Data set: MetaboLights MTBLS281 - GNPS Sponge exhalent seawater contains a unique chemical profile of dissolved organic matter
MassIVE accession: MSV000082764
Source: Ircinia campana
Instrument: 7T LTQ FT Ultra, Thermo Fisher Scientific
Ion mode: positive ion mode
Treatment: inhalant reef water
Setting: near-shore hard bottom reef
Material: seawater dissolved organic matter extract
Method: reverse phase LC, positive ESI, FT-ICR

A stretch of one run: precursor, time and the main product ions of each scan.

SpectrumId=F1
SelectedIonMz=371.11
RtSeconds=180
#m/z;RelativeIntensity
309.136;8.1
311.160;3.4
324.114;5.5
325.156;12.4
326.165;5.8
327.174;11.3
334.152;4.8
335.044;16.4
336.126;3.1
339.117;3.5
352.169;25.5
353.011;100.0
354.013;19.3
END

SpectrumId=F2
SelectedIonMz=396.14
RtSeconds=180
#m/z;RelativeIntensity
316.193;4.2
334.089;7.5
336.106;5.4
342.036;3.7
350.080;13.3
351.169;5.8
352.169;12.7
360.091;9.3
361.060;4.5
368.153;5.8
378.083;100.0
379.006;24.3
END

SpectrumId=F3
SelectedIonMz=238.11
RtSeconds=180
#m/z;RelativeIntensity
137.875;5.0
152.025;3.5
164.179;3.3
174.051;4.8
176.048;5.1
177.978;8.2
179.015;4.3
180.152;4.0
192.024;16.0
193.017;3.7
194.128;13.6
196.004;5.2
202.184;4.4
206.088;3.4
210.061;10.5
220.040;100.0
221.024;10.5
END

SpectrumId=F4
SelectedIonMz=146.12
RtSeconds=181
#m/z;RelativeIntensity
85.950;6.0
88.036;3.4
99.926;100.0
103.946;6.9
113.843;5.2
117.961;3.7
127.928;29.2
129.045;12.2
END

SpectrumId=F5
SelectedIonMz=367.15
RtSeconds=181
#m/z;RelativeIntensity
229.029;11.6
247.049;18.3
271.014;3.7
303.241;4.1
305.239;6.1
306.146;4.9
307.117;3.2
313.103;3.9
320.025;4.2
321.092;14.8
322.038;9.1
323.183;11.3
331.051;12.6
332.096;4.5
339.243;4.0
348.134;21.0
349.073;100.0
350.050;26.1
END

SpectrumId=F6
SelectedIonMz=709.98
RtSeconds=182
#m/z;RelativeIntensity
384.199;10.0
448.111;7.8
471.215;19.3
489.368;10.0
517.322;7.9
603.123;8.0
646.416;7.2
647.080;9.5
650.346;12.7
655.017;8.3
665.300;16.6
666.089;19.3
672.971;16.2
673.884;11.5
675.034;7.5
691.087;88.2
692.132;100.0
694.411;7.6
END

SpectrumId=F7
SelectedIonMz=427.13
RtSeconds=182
#m/z;RelativeIntensity
363.044;4.4
365.027;9.1
373.146;4.1
381.024;13.0
382.221;6.5
383.057;10.8
390.186;4.4
391.105;12.2
392.059;5.2
408.084;17.5
409.082;100.0
410.019;22.0
END

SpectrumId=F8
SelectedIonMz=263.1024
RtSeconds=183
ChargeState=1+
#m/z;RelativeIntensity
119.910;9.4
146.979;17.4
148.057;35.8
176.066;13.9
201.121;11.8
202.024;13.5
203.058;10.1
204.018;11.2
217.097;14.3
218.060;31.3
219.103;22.7
220.033;8.4
221.054;8.6
226.968;11.2
235.172;15.2
244.105;27.0
245.039;100.0
246.061;51.0
END

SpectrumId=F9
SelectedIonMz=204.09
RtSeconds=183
#m/z;RelativeIntensity
83.900;3.3
125.997;29.8
128.053;3.1
130.016;3.3
138.066;6.9
144.031;17.4
145.041;5.6
158.014;50.1
160.121;3.1
162.119;7.0
167.906;21.6
171.982;5.6
176.170;15.4
185.966;100.0
187.002;11.5
189.107;3.4
END

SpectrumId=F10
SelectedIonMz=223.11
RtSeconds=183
#m/z;RelativeIntensity
161.071;3.7
163.088;5.5
177.008;24.2
177.946;7.8
179.015;14.9
180.085;5.2
187.113;4.7
195.016;15.8
204.120;22.8
205.016;100.0
206.021;17.9
207.113;7.3
END

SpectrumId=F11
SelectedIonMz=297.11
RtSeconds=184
#m/z;RelativeIntensity
223.142;4.1
235.139;4.5
236.074;6.5
237.200;6.1
250.116;5.2
251.168;13.0
252.120;8.2
253.137;14.7
254.110;3.6
261.081;8.0
269.059;3.9
278.129;23.6
279.087;100.0
280.055;15.0
END

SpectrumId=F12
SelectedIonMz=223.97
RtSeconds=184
#m/z;RelativeIntensity
123.997;4.1
137.974;6.7
160.986;6.1
163.020;5.3
164.000;8.9
165.005;6.9
166.048;3.7
176.976;12.9
178.098;12.5
179.105;11.1
180.150;10.7
182.124;4.4
194.148;10.4
195.135;16.2
196.064;7.8
205.043;82.4
206.009;100.0
207.019;10.0
END

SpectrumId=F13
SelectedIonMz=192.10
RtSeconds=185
#m/z;RelativeIntensity
109.971;3.0
119.049;9.9
134.068;3.4
135.833;7.6
146.056;13.1
148.168;3.3
150.013;19.5
160.062;27.6
163.012;3.9
164.193;23.2
173.983;100.0
174.967;11.8
177.088;8.8
END

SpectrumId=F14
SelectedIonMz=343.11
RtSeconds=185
#m/z;RelativeIntensity
281.066;10.1
283.057;6.4
296.995;17.2
298.086;4.5
299.150;10.6
307.038;14.0
315.127;3.9
324.116;16.8
325.078;100.0
326.027;24.0
END

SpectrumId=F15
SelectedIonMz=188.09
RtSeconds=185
#m/z;RelativeIntensity
83.928;4.1
110.892;4.3
114.952;4.4
123.901;5.9
126.014;12.3
128.044;12.9
128.900;3.8
132.098;4.2
138.035;4.4
142.009;25.0
144.005;5.6
145.112;4.1
146.058;10.3
152.138;3.7
156.038;13.4
160.117;15.5
169.952;100.0
170.934;10.7
END

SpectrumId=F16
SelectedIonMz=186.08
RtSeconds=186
#m/z;RelativeIntensity
112.058;3.5
123.984;5.5
125.975;16.8
126.994;8.7
128.136;4.2
130.000;3.4
137.905;8.4
140.084;12.1
141.023;3.6
141.876;6.6
144.005;22.6
154.166;3.4
155.035;3.3
156.088;3.3
158.144;8.1
167.983;100.0
169.015;12.9
177.100;3.6
END

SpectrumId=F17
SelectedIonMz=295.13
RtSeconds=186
#m/z;RelativeIntensity
233.114;4.1
234.090;3.3
249.096;8.2
250.074;4.9
251.102;11.3
259.095;8.2
267.132;4.4
276.171;8.5
277.086;100.0
278.139;10.2
END

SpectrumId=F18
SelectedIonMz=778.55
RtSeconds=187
#m/z;RelativeIntensity
290.016;5.1
408.014;7.3
423.137;5.2
554.852;5.5
578.909;9.5
581.336;5.4
648.250;6.9
668.995;6.8
680.297;4.9
691.215;9.4
698.236;16.8
707.160;7.4
716.123;5.2
734.182;39.0
735.216;10.1
742.098;10.3
760.101;100.0
761.154;14.2
END

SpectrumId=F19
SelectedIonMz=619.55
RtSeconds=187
#m/z;RelativeIntensity
299.991;4.2
450.141;5.2
507.001;6.2
530.245;6.8
531.048;5.7
545.341;4.5
556.159;4.5
557.322;8.4
573.406;6.5
574.260;5.3
575.165;20.1
583.048;14.0
584.234;10.2
585.146;4.3
601.035;100.0
602.203;60.3
603.104;5.3
610.128;5.2
END

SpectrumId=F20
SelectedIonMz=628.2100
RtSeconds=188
#m/z;RelativeIntensity
390.185;3.7
465.663;3.7
511.947;3.6
548.194;3.6
556.306;5.3
565.942;10.6
567.188;5.3
570.391;4.0
574.060;5.5
582.023;10.8
584.222;30.2
592.059;25.3
592.999;5.4
599.180;5.3
608.374;3.6
610.099;100.0
611.110;24.4
619.682;5.4
END

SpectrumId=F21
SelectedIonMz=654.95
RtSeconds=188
#m/z;RelativeIntensity
463.116;5.1
465.360;4.6
487.440;8.5
537.773;5.0
566.334;5.7
574.372;4.7
575.124;6.9
583.272;10.6
592.035;5.0
601.150;8.0
610.142;4.7
611.171;13.8
617.985;11.8
619.321;4.8
620.059;6.2
636.073;58.1
637.235;100.0
638.098;10.8
END

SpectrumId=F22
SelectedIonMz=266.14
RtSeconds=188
#m/z;RelativeIntensity
150.116;5.3
152.045;3.2
166.030;12.1
182.114;3.0
191.932;3.1
194.012;9.8
202.213;5.5
204.076;7.8
205.002;3.6
206.129;8.8
208.131;5.1
220.161;20.7
220.999;5.5
222.165;13.7
230.013;6.8
238.156;3.3
248.072;100.0
249.085;8.5
END

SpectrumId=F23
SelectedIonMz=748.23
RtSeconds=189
#m/z;RelativeIntensity
259.199;5.8
392.013;9.5
406.274;5.8
414.295;9.0
439.064;6.1
455.255;9.8
554.320;6.9
571.984;6.0
586.144;6.1
613.359;6.4
642.357;7.6
650.353;9.0
667.991;11.7
693.587;7.2
704.214;14.0
712.143;28.4
729.954;100.0
731.144;7.2
END

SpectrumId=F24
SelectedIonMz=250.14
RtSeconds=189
#m/z;RelativeIntensity
168.956;17.3
190.111;4.9
200.958;11.2
204.057;6.8
205.211;3.1
206.057;9.4
206.982;3.0
222.187;4.3
231.118;3.1
232.042;100.0
233.139;8.2
END

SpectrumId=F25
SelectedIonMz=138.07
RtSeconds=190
#m/z;RelativeIntensity
56.063;3.3
68.970;8.6
79.940;3.7
80.918;7.5
93.086;4.8
95.912;37.7
96.860;26.8
98.061;3.5
110.007;46.7
110.994;29.5
114.984;4.3
119.954;100.0
121.098;31.4
END

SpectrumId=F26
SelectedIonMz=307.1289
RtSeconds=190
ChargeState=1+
#m/z;RelativeIntensity
177.108;5.7
178.114;13.1
217.029;5.8
245.126;17.8
246.038;15.5
247.145;6.3
248.129;5.2
260.190;7.2
261.146;16.4
262.109;14.2
263.157;23.7
264.083;6.5
271.015;17.4
272.096;5.9
279.198;6.3
288.241;36.6
289.089;100.0
290.131;28.2
END

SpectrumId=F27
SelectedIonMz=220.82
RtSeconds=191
#m/z;RelativeIntensity
135.871;5.9
149.063;5.1
158.013;4.9
161.049;5.9
163.102;4.6
173.935;14.1
175.037;15.1
176.120;16.3
177.010;13.1
178.190;7.3
179.088;10.1
185.083;4.7
192.078;11.7
193.130;14.3
202.060;43.8
203.084;100.0
204.008;8.0
212.200;4.5
END

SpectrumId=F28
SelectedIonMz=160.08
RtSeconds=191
#m/z;RelativeIntensity
73.986;30.1
98.085;4.9
99.992;3.2
114.004;50.0
114.959;5.6
116.904;4.9
117.984;20.6
128.014;11.1
131.992;18.0
133.056;3.1
141.963;100.0
143.050;15.1
END

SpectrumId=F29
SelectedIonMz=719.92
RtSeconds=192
#m/z;RelativeIntensity
310.046;7.7
315.970;7.0
506.047;13.5
520.285;9.4
576.800;10.4
588.373;8.6
621.189;7.6
630.175;7.3
674.215;16.2
676.065;17.9
679.047;8.2
683.202;7.4
683.922;11.3
685.113;16.0
697.457;10.9
701.103;100.0
702.096;82.0
710.556;13.2
END

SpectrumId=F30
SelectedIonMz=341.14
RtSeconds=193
#m/z;RelativeIntensity
277.030;5.4
279.103;4.6
281.132;3.5
295.085;14.6
296.089;3.8
297.116;11.3
305.073;10.7
306.016;3.1
313.067;5.0
322.192;3.6
323.026;100.0
324.122;18.9
END

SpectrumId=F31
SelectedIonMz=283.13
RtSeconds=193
#m/z;RelativeIntensity
221.032;7.5
222.181;5.5
223.150;9.0
224.104;4.2
237.061;17.6
238.074;3.3
239.093;17.5
240.902;3.7
246.142;4.1
246.982;14.8
255.100;5.0
264.177;12.7
265.094;100.0
266.081;13.4
END

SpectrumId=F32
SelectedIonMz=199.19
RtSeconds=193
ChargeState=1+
#m/z;RelativeIntensity
80.924;4.7
83.061;4.9
83.890;5.3
95.988;4.6
97.089;5.7
97.972;6.2
99.047;6.4
128.066;4.3
139.131;7.1
153.174;13.7
153.911;5.1
157.059;7.9
157.909;12.3
163.060;18.4
169.041;4.1
170.972;10.2
181.033;100.0
182.094;14.6
END

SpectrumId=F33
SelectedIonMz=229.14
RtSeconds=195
#m/z;RelativeIntensity
128.933;8.8
146.851;12.6
168.146;3.7
169.057;10.7
182.994;9.6
185.065;5.4
187.028;3.2
192.991;5.1
201.040;7.8
211.077;100.0
212.061;12.0
219.920;4.5
END

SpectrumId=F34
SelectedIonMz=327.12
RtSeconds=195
#m/z;RelativeIntensity
195.092;3.5
263.059;4.6
265.108;5.6
281.083;12.6
281.980;3.9
283.117;8.2
291.009;12.5
299.114;3.2
308.090;3.8
309.043;100.0
310.091;15.5
END

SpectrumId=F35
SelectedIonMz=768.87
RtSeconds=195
#m/z;RelativeIntensity
308.063;7.1
339.194;10.9
339.923;8.1
439.077;11.1
480.428;12.2
484.281;16.0
626.195;8.3
636.060;9.3
688.944;9.4
707.192;18.1
710.061;8.3
724.145;33.2
725.360;23.8
732.158;12.9
733.260;13.3
750.104;94.4
751.194;100.0
752.245;8.8
END

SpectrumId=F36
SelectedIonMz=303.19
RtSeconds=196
#m/z;RelativeIntensity
101.917;6.2
129.941;8.6
147.985;14.0
198.958;4.0
241.145;5.2
242.059;4.2
243.113;6.6
244.092;9.9
257.083;10.4
258.113;11.3
259.108;16.5
260.195;7.7
267.136;10.9
271.082;6.4
275.062;6.7
284.125;4.0
285.009;100.0
286.067;30.6
END

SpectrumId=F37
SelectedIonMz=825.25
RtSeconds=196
#m/z;RelativeIntensity
313.293;14.8
353.263;10.4
406.316;9.5
413.020;9.5
420.301;12.8
501.102;9.7
550.026;12.7
563.484;17.4
606.378;11.0
682.311;14.0
727.206;29.5
742.929;11.6
745.337;12.2
747.134;11.1
781.238;11.1
807.058;100.0
808.128;23.2
815.567;12.7
END

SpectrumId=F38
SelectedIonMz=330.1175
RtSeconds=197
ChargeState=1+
#m/z;RelativeIntensity
250.125;4.9
265.882;4.4
268.068;3.8
269.044;3.1
270.083;5.0
284.099;11.7
286.071;9.0
287.171;3.3
294.107;13.2
295.087;5.9
302.105;7.2
312.125;100.0
313.038;19.1
END

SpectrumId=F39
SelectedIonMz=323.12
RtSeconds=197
#m/z;RelativeIntensity
233.108;3.1
249.115;3.1
259.032;5.0
261.027;6.0
262.108;3.7
263.124;5.0
277.046;10.3
278.146;3.3
279.066;16.5
287.072;9.9
294.999;3.5
305.055;100.0
306.009;23.0
END

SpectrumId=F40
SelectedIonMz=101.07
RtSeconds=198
#m/z;RelativeIntensity
55.892;3.2
56.933;7.2
58.975;39.6
59.915;100.0
73.028;11.1
73.896;27.6
82.917;85.1
83.907;6.9
END

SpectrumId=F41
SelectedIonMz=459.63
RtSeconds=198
#m/z;RelativeIntensity
378.041;3.8
379.090;3.4
380.226;3.3
394.979;3.6
396.041;4.7
397.002;4.8
398.246;7.3
404.944;3.4
413.080;14.9
414.131;6.0
415.150;14.1
416.162;7.5
423.039;16.3
424.037;15.9
425.060;8.9
441.089;100.0
442.049;68.6
443.098;11.3
END

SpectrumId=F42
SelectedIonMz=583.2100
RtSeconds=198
#m/z;RelativeIntensity
421.400;3.4
459.157;3.8
475.102;3.7
485.270;4.0
505.202;4.3
509.854;4.4
519.368;4.1
520.059;4.8
521.207;6.3
522.177;5.4
537.047;6.3
537.990;7.8
539.176;19.2
547.229;16.1
548.095;7.5
564.174;18.1
565.140;100.0
566.227;37.3
END

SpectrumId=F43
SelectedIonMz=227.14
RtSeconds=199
#m/z;RelativeIntensity
108.983;3.4
135.029;3.6
155.013;5.8
166.160;3.3
166.937;5.9
168.023;10.7
169.105;4.7
180.963;11.0
182.159;3.9
183.008;8.1
184.154;4.1
184.968;4.8
191.102;10.7
195.153;3.5
198.979;7.5
208.191;4.5
209.094;100.0
209.988;21.1
END

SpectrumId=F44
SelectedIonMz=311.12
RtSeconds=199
#m/z;RelativeIntensity
237.010;3.1
249.080;8.6
251.022;6.1
265.120;11.1
266.195;4.0
267.259;9.3
275.062;11.8
283.052;3.1
293.022;100.0
294.055;18.6
311.116;11.6
END

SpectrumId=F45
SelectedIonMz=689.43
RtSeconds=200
#m/z;RelativeIntensity
347.210;4.9
356.276;9.4
513.093;7.2
589.359;5.2
599.165;5.5
607.751;5.3
608.965;5.3
609.866;8.9
626.472;5.9
627.203;7.0
643.129;8.1
645.060;26.9
645.955;6.1
652.746;7.3
653.389;21.0
671.075;100.0
672.016;29.4
673.183;4.7
END

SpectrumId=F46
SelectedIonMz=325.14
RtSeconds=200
#m/z;RelativeIntensity
263.097;10.0
265.104;4.9
268.070;37.3
269.134;30.8
279.079;9.6
280.065;3.4
281.089;12.9
289.091;8.0
297.068;3.7
307.001;100.0
308.046;14.6
END

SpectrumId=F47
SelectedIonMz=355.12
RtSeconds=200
#m/z;RelativeIntensity
293.087;6.1
295.045;3.5
309.094;11.9
310.143;3.0
311.141;7.8
319.100;11.0
320.040;3.3
336.206;9.0
337.035;100.0
338.073;16.7
END

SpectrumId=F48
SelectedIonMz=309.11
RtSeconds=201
#m/z;RelativeIntensity
222.092;3.0
246.112;3.9
246.960;4.7
248.148;4.5
249.092;4.3
262.165;3.4
263.121;8.0
264.171;6.6
265.113;9.6
273.073;15.5
281.112;3.2
290.130;20.5
291.082;100.0
292.030;11.5
END

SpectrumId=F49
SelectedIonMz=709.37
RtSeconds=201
#m/z;RelativeIntensity
255.061;4.2
336.080;8.4
355.187;6.3
423.250;4.7
497.314;4.3
509.815;6.2
563.166;6.1
618.523;5.7
629.223;9.7
636.835;5.4
638.298;4.2
647.088;7.5
648.391;6.1
650.775;6.8
665.092;28.1
673.332;12.2
691.050;100.0
692.267;22.0
END

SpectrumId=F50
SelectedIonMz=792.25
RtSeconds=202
#m/z;RelativeIntensity
365.292;9.4
385.439;7.0
406.122;9.9
422.196;6.6
423.226;8.6
628.223;7.2
681.952;6.5
704.446;14.7
706.984;6.6
717.715;7.7
729.471;7.2
730.168;12.6
738.446;12.2
748.111;27.1
756.682;10.8
774.006;100.0
774.654;7.9
775.158;17.0
END

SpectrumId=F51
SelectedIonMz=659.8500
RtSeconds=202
#m/z;RelativeIntensity
283.308;6.4
386.890;6.5
493.681;7.2
522.342;4.9
534.879;12.6
580.029;7.3
595.281;6.6
597.107;11.6
599.041;9.3
614.335;7.4
615.284;21.6
616.240;8.0
623.082;5.9
624.078;29.1
629.123;9.1
641.087;100.0
642.199;94.1
643.217;23.3
END

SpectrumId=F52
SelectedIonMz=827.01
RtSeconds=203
#m/z;RelativeIntensity
264.249;12.5
330.284;18.4
382.314;15.0
436.125;15.5
440.123;11.8
459.168;12.3
502.983;12.5
638.178;12.8
742.388;15.0
765.307;13.3
767.186;17.8
783.058;84.3
791.128;33.5
807.777;67.6
808.569;49.5
809.238;100.0
810.443;31.3
811.492;15.6
END

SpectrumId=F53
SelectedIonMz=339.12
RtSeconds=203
#m/z;RelativeIntensity
277.103;8.4
278.063;3.4
279.023;4.7
292.103;3.7
292.992;14.7
294.095;4.4
295.085;12.2
303.092;12.4
311.090;3.8
320.163;13.7
321.093;100.0
322.062;16.7
END

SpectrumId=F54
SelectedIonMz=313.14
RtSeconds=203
#m/z;RelativeIntensity
251.114;5.5
253.048;5.9
267.096;10.8
268.100;5.3
268.981;9.0
277.121;8.9
285.083;3.7
295.070;100.0
295.987;22.3
END

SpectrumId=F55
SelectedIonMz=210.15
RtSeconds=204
#m/z;RelativeIntensity
150.023;15.9
164.029;22.7
166.074;6.2
168.004;6.9
182.154;8.5
192.025;100.0
193.038;12.2
END

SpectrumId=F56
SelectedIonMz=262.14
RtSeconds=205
#m/z;RelativeIntensity
189.006;3.3
192.078;7.7
198.098;6.8
200.068;5.3
202.048;10.0
203.112;8.9
204.181;4.8
205.140;3.3
216.011;25.5
217.034;10.5
218.014;23.9
219.047;4.7
219.980;12.2
226.036;14.8
232.078;5.4
234.062;13.5
244.111;100.0
245.073;27.6
END

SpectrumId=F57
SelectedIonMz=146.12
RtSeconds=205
#m/z;RelativeIntensity
71.947;5.9
73.879;3.8
85.914;9.9
88.086;3.4
88.869;6.0
99.911;53.7
100.867;3.8
102.066;11.4
102.972;4.0
103.978;10.9
114.022;3.2
116.005;5.0
118.102;21.1
123.027;12.4
127.950;100.0
128.955;31.9
137.167;3.7
END

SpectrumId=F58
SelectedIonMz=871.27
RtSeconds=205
#m/z;RelativeIntensity
422.144;13.3
508.851;11.0
512.364;12.1
554.142;12.4
590.178;11.1
652.389;23.5
765.259;12.9
773.364;11.7
784.317;25.6
788.971;18.7
792.147;12.9
817.176;22.1
826.982;22.8
828.102;15.3
835.010;14.4
852.294;14.4
853.121;100.0
861.985;18.8
END

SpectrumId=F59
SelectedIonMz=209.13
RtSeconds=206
#m/z;RelativeIntensity
121.038;4.6
144.899;4.6
149.036;5.3
150.107;10.6
151.075;4.8
153.077;6.1
162.013;3.5
162.953;20.4
164.001;4.5
164.990;15.1
165.961;3.2
166.963;13.4
173.013;5.1
178.959;6.3
181.094;14.7
191.002;100.0
192.025;44.4
END

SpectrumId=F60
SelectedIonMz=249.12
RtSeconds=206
#m/z;RelativeIntensity
187.086;30.6
189.092;9.1
190.065;6.2
202.172;3.0
203.039;15.0
204.074;13.8
204.988;19.9
206.038;3.8
206.987;4.9
213.071;9.1
216.946;4.7
221.135;7.3
230.193;4.4
231.113;100.0
232.083;26.7
240.210;4.9
END

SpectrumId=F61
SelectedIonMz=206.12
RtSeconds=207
#m/z;RelativeIntensity
120.058;5.7
120.976;5.5
131.908;4.3
145.982;9.7
149.998;8.7
159.944;28.3
160.913;8.6
161.988;18.6
163.004;8.5
163.990;15.3
173.969;4.5
177.084;7.6
178.111;31.5
179.158;5.0
188.040;100.0
189.055;7.9
190.878;5.3
197.140;6.2
END

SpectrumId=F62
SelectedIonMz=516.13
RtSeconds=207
#m/z;RelativeIntensity
436.236;4.0
442.338;4.1
451.128;3.2
454.232;5.9
455.370;4.4
456.089;3.4
457.046;3.9
461.971;9.6
462.816;5.0
470.072;7.2
471.140;4.5
472.187;16.9
480.147;16.7
481.025;18.8
497.141;10.4
498.048;100.0
498.987;36.2
506.778;4.7
END

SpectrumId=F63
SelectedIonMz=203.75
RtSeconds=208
#m/z;RelativeIntensity
125.924;25.1
132.050;8.7
141.910;8.5
142.965;21.0
144.081;9.6
146.077;7.5
147.054;8.1
154.147;8.7
157.990;31.0
159.074;14.8
160.045;8.7
160.856;11.8
161.985;27.2
167.889;11.5
174.983;20.2
175.978;36.5
185.027;45.4
185.972;100.0
END

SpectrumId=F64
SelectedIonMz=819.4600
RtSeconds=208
#m/z;RelativeIntensity
351.345;18.4
384.049;20.9
407.154;50.1
447.270;30.4
462.081;35.0
492.135;29.2
567.123;25.4
601.325;24.1
609.191;22.0
635.561;52.8
638.281;27.3
713.195;22.5
717.609;38.2
765.035;19.4
775.376;38.2
800.768;82.3
801.304;100.0
802.180;41.0
END

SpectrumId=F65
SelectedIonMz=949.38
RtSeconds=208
#m/z;RelativeIntensity
421.016;18.7
446.034;22.9
493.180;35.0
541.256;38.8
552.313;24.1
572.977;18.7
582.915;22.8
675.042;33.0
815.280;18.0
817.015;19.7
851.144;25.6
868.584;16.1
884.081;26.0
887.223;23.0
896.341;24.5
909.491;80.8
913.138;30.4
931.107;100.0
END

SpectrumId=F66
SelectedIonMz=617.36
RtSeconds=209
#m/z;RelativeIntensity
490.109;4.8
509.318;5.3
518.177;4.5
519.180;4.5
527.282;4.2
529.010;5.6
537.318;15.6
553.180;14.7
555.109;18.8
571.169;3.8
573.113;25.2
581.000;29.0
582.175;11.4
592.131;4.7
598.015;7.4
598.963;100.0
600.036;45.4
607.883;5.6
END

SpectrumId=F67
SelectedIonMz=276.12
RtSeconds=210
#m/z;RelativeIntensity
138.046;18.0
167.933;37.8
186.009;87.2
202.004;4.9
211.968;7.6
214.219;4.9
215.103;5.2
216.070;15.8
217.118;4.6
230.072;24.1
231.146;6.4
231.984;15.2
233.157;5.0
240.128;10.9
248.053;10.1
257.192;9.9
258.090;100.0
259.054;27.2
END

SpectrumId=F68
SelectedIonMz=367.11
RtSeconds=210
#m/z;RelativeIntensity
305.257;4.2
307.175;3.2
320.135;4.6
321.039;9.7
322.041;6.5
323.086;10.3
330.989;12.1
332.008;4.7
337.156;7.9
348.190;23.2
349.105;100.0
350.081;18.0
END

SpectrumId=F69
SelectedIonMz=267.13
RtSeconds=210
#m/z;RelativeIntensity
180.985;3.2
205.134;6.9
207.076;4.7
221.093;10.1
223.040;11.0
231.029;4.5
239.170;4.3
249.065;100.0
250.110;7.2
END

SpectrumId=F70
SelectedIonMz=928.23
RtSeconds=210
#m/z;RelativeIntensity
385.033;7.1
389.137;6.9
417.002;6.1
484.103;10.6
505.390;6.0
511.338;10.3
568.231;8.3
612.084;6.6
639.331;5.0
667.998;7.5
753.359;5.5
776.451;9.7
867.348;6.1
868.353;5.9
884.471;10.5
891.106;7.9
909.299;29.9
928.225;100.0
END

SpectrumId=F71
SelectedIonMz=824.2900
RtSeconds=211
#m/z;RelativeIntensity
372.004;18.6
409.105;18.1
439.922;22.9
458.135;14.9
502.200;25.7
503.339;22.6
519.211;15.9
579.941;20.4
591.194;15.2
610.936;26.1
634.488;16.5
664.377;18.5
752.383;27.6
780.177;32.1
788.271;36.7
806.034;100.0
806.571;34.3
807.120;41.5
END

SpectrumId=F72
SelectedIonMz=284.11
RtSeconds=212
#m/z;RelativeIntensity
174.937;7.3
193.092;8.2
210.156;4.4
220.034;6.4
222.119;7.2
223.222;3.5
224.099;29.5
226.268;4.3
238.060;81.0
239.137;8.5
240.083;11.3
247.100;3.7
247.982;8.9
248.884;3.3
256.123;4.5
265.153;18.2
266.062;100.0
267.001;19.5
END

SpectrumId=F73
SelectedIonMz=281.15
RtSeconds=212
#m/z;RelativeIntensity
165.103;4.1
191.060;3.0
217.129;3.1
219.089;5.5
220.081;3.4
221.080;4.7
235.077;12.3
236.211;4.0
237.067;9.8
245.129;13.7
249.153;3.6
253.185;4.2
262.026;6.9
263.067;100.0
264.085;11.5
281.152;13.2
END

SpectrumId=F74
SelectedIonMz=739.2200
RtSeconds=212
#m/z;RelativeIntensity
319.654;10.4
365.322;5.9
516.177;7.5
525.254;10.3
642.831;6.0
643.715;8.4
658.273;6.4
658.831;7.0
669.213;5.9
684.945;6.8
687.247;6.5
691.370;7.4
692.957;7.7
695.179;13.1
703.232;12.2
720.378;20.8
721.108;100.0
722.138;16.0
END
